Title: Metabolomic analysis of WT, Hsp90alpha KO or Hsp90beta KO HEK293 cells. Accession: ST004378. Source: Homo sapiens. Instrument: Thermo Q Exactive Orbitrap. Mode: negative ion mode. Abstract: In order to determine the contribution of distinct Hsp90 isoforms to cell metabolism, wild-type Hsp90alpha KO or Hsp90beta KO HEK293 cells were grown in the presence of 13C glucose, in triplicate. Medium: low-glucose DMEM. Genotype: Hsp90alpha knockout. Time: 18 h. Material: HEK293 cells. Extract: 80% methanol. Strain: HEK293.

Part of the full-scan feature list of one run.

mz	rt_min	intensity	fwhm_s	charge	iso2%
445.186	1.89	7.7e4	16	-	-
325.184	1.89	7.0e4	20	-	-
297.153	1.89	7.0e4	13	-	-
421.155	1.89	4.7e4	21	-	-
303.233	1.91	1.9e5	16	1	-
269.249	1.91	9.9e4	24	1	-
327.233	1.91	8.1e4	16	-	-
319.241	1.91	3.9e4	17	-	-
343.285	1.91	3.4e4	19	-	-
279.233	1.93	1.4e5	16	1	-
337.236	1.93	5.9e4	16	-	-
223.028	1.93	4.2e4	27	-	-
294.982	1.93	3.5e4	12	-	-
301.238	1.95	6.3e4	16	-	-
291.209	1.95	5.1e4	12	-	-
223.134	1.95	3.6e4	27	-	-
315.254	1.97	8.3e4	17	1	-
267.233	1.97	6.2e4	16	-	-
447.134	1.97	4.7e4	15	-	-
251.202	1.97	4.5e4	19	-	-
297.243	1.99	1.4e5	19	1	-
244.985	1.99	5.8e4	19	-	-
309.153	1.99	4.5e4	16	-	-
305.179	1.99	3.3e4	14	-	-
165.041	2.02	1.3e5	28	-	-
119.031	2.02	3.4e4	20	-	-
269.212	2.04	3.6e5	15	1	-
277.181	2.04	2.1e5	14	1	-
225.186	2.06	9.4e4	15	-	-
225.062	2.06	7.1e4	23	-	-
299.259	2.06	4.1e4	19	-	-
235.170	2.06	3.5e4	18	-	-
277.166	2.08	1.1e5	11	-	-
239.129	2.08	6.7e4	37	-	-
299.201	2.08	6.3e4	14	-	-
236.129	2.08	5.8e4	15	-	-
119.039	2.10	4.2e4	216	-	-
293.176	2.12	2.0e5	14	1	-
200.174	2.12	7.5e4	27	-	-
229.144	2.14	1.6e5	10	1	-
271.228	2.14	1.1e5	18	1	-
179.071	2.14	5.3e4	19	-	-
197.155	2.14	3.6e4	20	-	-
193.090	2.16	1.5e5	10	-	-
194.988	2.18	5.5e4	32	-	-
195.139	2.18	4.3e4	13	-	-
185.155	2.20	1.9e5	39	1	-
199.076	2.20	1.5e5	15	-	-
407.229	2.20	4.2e4	14	-	-
119.030	2.20	3.9e4	27	-	-
130.060	2.20	3.4e4	28	-	-
289.166	2.25	6.5e4	14	-	-
255.010	2.25	4.3e4	14	-	-
265.181	2.25	4.2e4	17	-	-
363.202	2.27	7.4e4	16	-	-
162.982	2.29	5.0e4	38	-	-
393.213	2.29	4.2e4	14	-	-
253.144	2.34	3.5e4	14	-	-
349.187	2.36	9.9e4	16	-	-
319.176	2.36	5.7e4	13	-	-
305.160	2.44	1.7e5	17	1	-
268.801	2.47	3.5e4	60	-	-
144.045	2.49	4.3e4	30	-	-
208.845	2.51	3.8e4	122	-	-
335.171	2.53	3.4e4	19	-	-
155.002	2.56	2.3e5	26	-	-
210.842	2.58	4.5e4	72	-	-
150.002	2.62	3.2e5	30	1	-
155.002	2.67	2.3e5	5	-	-
119.031	2.67	3.6e4	38	-	-
291.145	2.69	1.1e5	17	1	-
261.134	2.69	5.9e4	20	-	-
202.091	2.69	4.1e4	16	-	-
187.007	2.73	4.4e4	19	-	-
174.056	2.73	4.1e4	24	-	-
250.835	2.75	3.9e4	118	-	-
119.031	2.80	3.7e4	20	-	-
155.002	2.82	2.3e5	17	-	-
221.118	2.82	2.2e5	15	1	-
239.033	2.82	7.0e4	16	-	-
247.119	2.86	2.1e5	11	1	-
211.134	2.86	1.1e5	12	-	-
235.120	2.89	1.4e5	13	1	-
265.130	2.89	8.8e4	11	-	-
241.073	2.91	2.7e5	20	1	-
301.107	2.91	1.0e5	15	-	-
242.176	2.91	6.8e4	8	-	-
243.171	2.91	4.9e4	8	-	-
201.150	2.91	4.8e4	8	-	-
119.030	2.93	3.6e4	28	-	-
188.075	2.93	3.5e4	7	-	-
188.039	2.95	7.3e4	11	1	-
198.892	3.02	5.6e4	168	-	-
156.965	3.06	7.9e4	305	-	-
332.059	3.13	1.6e5	33	-	-
180.926	3.15	4.1e4	222	-	-
337.076	3.15	4.0e4	32	-	-
361.120	3.17	9.3e4	29	-	-
356.103	3.20	4.3e5	36	-	-
296.082	3.22	1.1e5	34	1	-
165.979	3.22	8.1e4	20	-	-
334.056	3.22	5.7e4	32	-	-
342.087	3.24	4.8e4	29	-	-
129.050	3.26	1.0e5	18	-	-
357.107	3.26	6.5e4	38	-	-
358.110	3.26	3.4e4	32	-	-
155.002	3.28	2.3e5	111	-	-
233.041	3.28	9.0e4	38	-	-
213.038	3.28	4.4e4	25	-	-
211.058	3.31	2.0e5	34	-	-
169.048	3.31	1.2e5	30	-	-
189.011	3.31	4.5e4	36	-	-
187.014	3.33	1.5e5	34	-	-
281.100	3.33	3.7e4	16	-	-
293.055	3.35	2.7e5	25	1	31
320.073	3.35	4.2e4	30	-	-
197.043	3.35	3.3e4	38	-	-
119.030	3.37	4.2e4	48	-	-
257.078	3.37	3.8e4	26	-	-
317.099	3.39	1.7e5	26	1	-
129.052	3.39	1.2e5	12	-	-
119.031	3.39	3.5e4	8	-	-
129.061	3.44	1.1e5	45	-	-
129.060	3.46	8.3e4	42	-	-
165.078	3.48	2.1e5	22	1	-
129.019	3.50	2.0e5	22	-	-
125.036	3.52	3.4e5	24	-	-
149.061	3.55	5.1e4	60	-	-
119.039	3.64	4.0e4	47	-	-
146.966	3.66	2.7e5	196	-	-
236.093	3.72	9.8e4	36	-	-
173.118	3.72	7.5e4	63	-	-
121.944	3.72	5.3e4	177	-	-
250.070	3.83	7.8e4	15	-	-
205.118	3.83	5.9e4	34	-	-
204.043	3.85	4.2e5	17	1	36
202.108	3.87	2.6e5	38	1	-
150.056	3.87	2.5e5	22	-	-
207.044	3.87	6.1e4	29	-	-
226.025	3.87	5.5e4	18	-	-
168.059	3.92	3.6e4	19	-	-
165.056	3.94	4.6e4	36	-	-
119.031	4.07	3.6e4	25	-	-
353.049	4.13	8.1e4	22	-	-
172.098	4.13	6.9e4	48	-	-
200.166	4.13	4.9e4	31	-	-
172.998	4.18	5.5e4	21	-	-
197.043	4.20	8.3e4	22	-	-
304.176	4.20	5.7e4	27	-	-
219.025	4.20	4.9e4	18	-	-
244.155	4.20	4.0e4	30	-	-
166.051	4.24	2.8e5	21	-	-
138.056	4.24	7.6e4	51	-	-
119.030	4.37	4.0e4	72	-	-
101.061	4.40	3.0e5	71	-	-
168.979	4.40	3.5e4	16	-	-
281.089	4.42	5.5e4	22	-	-
192.067	4.48	8.8e4	28	-	-
220.065	4.57	1.0e5	24	-	-
241.119	4.72	5.8e4	25	-	-
158.119	4.83	7.0e4	27	-	-
188.093	4.86	2.3e5	24	-	-
87.045	4.88	1.8e5	39	-	-
290.161	4.88	6.3e4	24	-	-
191.103	4.88	4.4e4	24	-	-
230.140	4.88	4.0e4	26	-	-
186.150	4.90	5.8e4	25	-	-
148.044	4.90	5.2e4	35	-	-
294.039	4.90	3.8e4	20	-	-
246.171	4.90	3.7e4	24	-	-
149.028	4.90	3.3e4	20	-	-
250.010	4.92	5.0e4	25	-	-
155.002	4.94	2.2e5	13	-	-
212.036	4.94	5.6e4	22	-	-
248.013	4.96	1.5e5	22	-	-
249.063	4.96	5.2e4	25	-	-
275.032	5.01	6.6e4	22	-	-
178.051	5.03	1.7e5	22	-	-
272.057	5.03	7.9e4	22	-	-
119.030	5.14	4.2e4	20	-	-
158.082	5.25	1.9e5	42	1	-
222.937	5.25	7.4e4	217	-	-
155.002	5.29	2.1e5	21	-	-
119.031	5.34	4.0e4	14	-	-
293.055	5.34	3.7e4	17	-	-
257.078	5.36	2.2e5	17	1	-
305.054	5.42	5.2e4	17	-	-
113.049	5.42	3.6e4	14	-	-
150.948	5.42	3.6e4	181	-	-
329.099	5.42	3.4e4	19	-	-
146.028	5.47	5.5e4	14	-	-
117.056	5.51	3.6e5	28	1	-
131.045	5.51	3.4e4	119	-	-
176.039	5.53	1.5e5	18	-	-
164.058	5.53	3.9e4	20	-	-
227.087	5.55	1.1e5	15	-	-
234.976	5.57	3.8e4	92	-	-
265.094	5.64	1.6e5	18	-	-
147.066	5.64	9.0e4	18	-	-
130.988	5.66	5.2e4	20	-	-
298.127	5.66	3.6e4	21	-	-
158.119	5.68	3.3e5	19	1	-
172.134	5.68	2.8e5	18	1	-
216.124	5.68	2.1e5	18	1	-
134.074	5.68	7.7e4	16	-	-
276.145	5.70	3.1e5	18	1	-
209.059	5.70	2.7e5	18	-	-
155.032	5.70	2.2e5	18	-	-
202.108	5.70	1.8e5	16	1	-
232.155	5.70	1.4e5	19	-	-
142.996	5.70	5.6e4	28	-	-
358.148	5.72	2.2e5	20	1	-
206.049	5.72	1.0e5	18	-	-
334.104	5.72	8.1e4	23	-	-
360.127	5.72	3.6e4	21	-	-
279.039	5.74	3.6e4	19	-	-
252.101	5.76	4.1e4	19	-	-
336.083	5.76	3.5e4	24	-	-
344.132	5.76	3.4e4	23	-	-
243.062	5.78	5.3e4	19	-	-
180.034	5.80	4.1e4	14	-	-
144.103	5.82	9.6e4	25	-	-
135.012	5.82	8.5e4	15	-	-
195.087	5.85	1.8e5	15	-	-
187.109	5.85	6.3e4	20	-	-
119.031	5.85	4.0e4	24	-	-
291.083	5.89	6.4e4	15	-	-
154.071	5.89	3.6e4	14	-	-
151.061	5.91	2.3e5	19	-	-
327.081	5.91	1.1e5	15	-	-
409.084	5.91	5.5e4	17	-	-
308.073	5.93	1.3e5	17	-	-
385.039	5.93	3.8e4	15	-	-
177.023	5.93	3.6e4	13	-	-
119.031	5.95	4.2e4	47	-	-
161.082	5.97	3.6e4	21	-	-
178.978	6.00	4.1e4	229	-	-
227.087	6.04	1.3e5	17	-	-
167.066	6.04	5.2e4	18	-	-
155.002	6.06	2.3e5	12	-	-
198.975	6.08	5.4e4	50	-	-
217.119	6.10	4.9e4	21	-	-
180.926	6.10	3.5e4	34	-	-
135.031	6.15	5.0e4	27	-	-
280.978	6.15	4.0e4	40	-	-
345.015	6.15	3.5e4	32	-	-
381.009	6.17	1.1e5	30	-	-
263.012	6.17	7.5e4	36	-	-
176.981	6.17	6.6e4	84	-	-
356.965	6.17	5.9e4	31	-	-
181.009	6.19	2.8e5	131	-	-
174.992	6.19	2.2e5	78	-	-
204.970	6.19	1.0e5	37	-	-
365.031	6.19	6.8e4	31	-	-
132.982	6.19	6.7e4	40	-	-
194.955	6.19	4.4e4	83	-	-
116.972	6.21	3.2e5	270	-	-
118.970	6.21	1.1e5	239	-	-
468.198	6.21	7.2e4	17	-	-
463.012	6.21	3.7e4	25	-	-
238.968	6.21	3.5e4	47	-	-
283.028	6.23	1.5e5	37	-	-
192.958	6.23	1.4e5	86	-	-
202.987	6.23	1.1e5	114	-	-
258.984	6.23	3.8e4	35	-	-
299.006	6.26	2.5e5	37	1	-
99.006	6.26	2.2e5	115	-	-
274.962	6.26	8.3e4	39	-	-
176.072	6.26	5.3e4	16	-	-
127.001	6.28	3.6e5	258	-	-
246.981	6.28	1.3e5	37	-	-
256.996	6.28	7.9e4	37	-	-
338.998	6.28	5.5e4	31	-	-
328.984	6.28	4.3e4	32	-	-
286.974	6.28	4.3e4	34	-	-
116.929	6.30	2.1e5	33	-	-
143.991	6.30	1.3e5	37	-	-
305.023	6.30	7.7e4	37	-	-
187.010	6.30	6.7e4	90	-	-
284.990	6.30	4.6e4	41	-	-
219.977	6.30	4.0e4	35	-	-
223.020	6.32	2.8e5	55	1	-
146.966	6.32	2.1e5	38	-	-
134.895	6.32	5.1e4	36	-	-
226.083	6.32	4.0e4	16	-	-
119.031	6.32	3.7e4	30	-	-
352.105	6.34	4.7e4	59	-	-
178.973	6.34	4.7e4	40	-	-
259.113	6.36	8.2e4	16	-	-
147.045	6.39	2.9e5	5	-	-
486.067	6.39	4.0e4	13	-	-
277.046	6.39	3.9e4	14	-	-
470.089	6.39	3.5e4	16	-	-
253.093	6.41	9.0e4	14	-	-
164.030	6.41	6.1e4	15	-	-
196.047	6.41	4.0e4	11	-	-
240.496	6.41	3.7e4	11	-	-
117.066	6.43	6.2e4	14	-	-
380.019	6.43	5.2e4	16	-	-
352.039	6.43	4.7e4	16	-	-
404.064	6.45	1.6e5	17	-	-
179.035	6.45	1.6e5	20	-	-
232.059	6.45	1.1e5	16	-	-
187.109	6.45	9.6e4	16	-	-
164.083	6.45	6.5e4	18	-	-
164.127	6.45	6.3e4	12	-	-
272.125	6.45	4.1e4	14	-	-
164.057	6.45	4.1e4	10	-	-
328.078	6.47	2.9e5	16	1	-
509.121	6.47	8.5e4	12	-	-
190.054	6.47	5.2e4	15	-	-
197.039	6.47	5.2e4	11	-	-
119.039	6.47	4.9e4	38	-	-
391.125	6.47	3.7e4	7	-	-
258.179	6.47	3.4e4	14	-	-
163.026	6.47	3.4e4	16	-	-
485.076	6.47	3.3e4	10	-	-
103.040	6.49	4.1e5	26	-	-
222.030	6.49	4.1e5	14	1	33
204.064	6.49	3.6e5	15	-	-
306.083	6.49	1.7e5	17	1	17
433.135	6.49	1.5e5	10	1	-
411.141	6.49	1.1e5	10	1	-
262.049	6.49	8.4e4	16	-	-
280.050	6.49	8.0e4	15	-	-
329.151	6.49	6.1e4	10	-	-
200.048	6.49	6.0e4	13	-	-
409.091	6.49	4.9e4	9	-	-
145.214	6.49	4.9e4	6	-	-
493.144	6.49	4.4e4	11	-	-
614.183	6.49	3.5e4	7	-	-
322.061	6.51	3.6e5	16	1	-
248.054	6.51	1.6e5	17	-	-
249.049	6.51	1.5e5	17	-	-
286.067	6.51	1.2e5	17	1	-
427.118	6.51	1.0e5	11	1	-
388.086	6.51	9.1e4	16	-	-
304.033	6.51	7.3e4	15	-	-
260.059	6.51	5.4e4	15	-	-
227.080	6.51	4.9e4	12	-	-
515.138	6.51	3.6e4	10	-	-
367.106	6.51	3.6e4	7	-	-
165.069	6.53	1.8e5	13	-	-
164.128	6.53	6.9e4	5	-	-
298.016	6.53	6.5e4	16	-	-
368.070	6.53	6.1e4	15	-	-
410.081	6.53	5.6e4	17	-	-
187.061	6.53	3.6e4	29	-	-
130.061	6.53	3.5e4	70	-	-
164.017	6.55	6.9e4	11	-	-
284.030	6.55	4.8e4	12	-	-
119.039	6.55	4.6e4	10	-	-
201.088	6.57	1.8e5	13	-	-
213.077	6.57	3.9e4	13	-	-
252.088	6.59	1.2e5	12	-	-
274.069	6.59	4.9e4	7	-	-
117.019	6.61	3.1e5	30	-	-
129.019	6.61	2.5e5	240	-	-
131.093	6.61	7.7e4	6	-	-
155.002	6.63	2.3e5	16	-	-
434.214	6.63	6.5e4	16	-	-
130.097	6.65	6.9e4	19	-	-
146.028	6.65	6.3e4	14	-	-
105.664	6.65	6.1e4	6	-	-
172.022	6.65	4.9e4	17	-	-
393.134	6.65	4.8e4	14	-	-
449.190	6.65	4.4e4	8	-	-
317.148	6.67	2.0e5	13	1	-
169.012	6.67	1.3e5	12	-	-
262.129	6.67	7.4e4	13	-	-
119.039	6.67	5.7e4	14	-	-
244.998	6.67	4.3e4	11	-	-
130.108	6.67	4.1e4	7	-	-
377.156	6.67	3.9e4	12	-	-
134.036	6.67	3.3e4	278	-	-
202.108	6.69	1.3e5	16	-	-
344.133	6.69	9.6e4	13	-	-
202.072	6.69	7.1e4	13	-	-
475.137	6.69	6.0e4	13	-	-
399.151	6.69	6.0e4	12	-	-
261.182	6.69	5.9e4	8	-	-
273.101	6.69	4.0e4	16	-	-
158.118	6.71	2.2e5	16	-	-
188.046	6.71	1.9e5	13	-	-
130.051	6.71	1.7e5	17	-	-
130.079	6.71	1.2e5	11	-	-
130.078	6.71	9.8e4	12	-	-
415.206	6.71	5.7e4	7	-	-
193.096	6.71	4.8e4	12	-	-
333.203	6.71	4.5e4	6	-	-
135.066	6.71	3.8e4	14	-	-
167.010	6.71	3.7e4	25	-	-
271.105	6.71	3.5e4	115	-	-
170.080	6.73	2.5e5	14	-	-
130.081	6.73	2.2e5	12	-	-
359.150	6.73	1.0e5	12	-	-
343.172	6.73	9.5e4	12	-	-
228.064	6.73	8.8e4	16	-	-
214.070	6.73	8.2e4	13	-	-
110.976	6.73	7.8e4	13	-	-
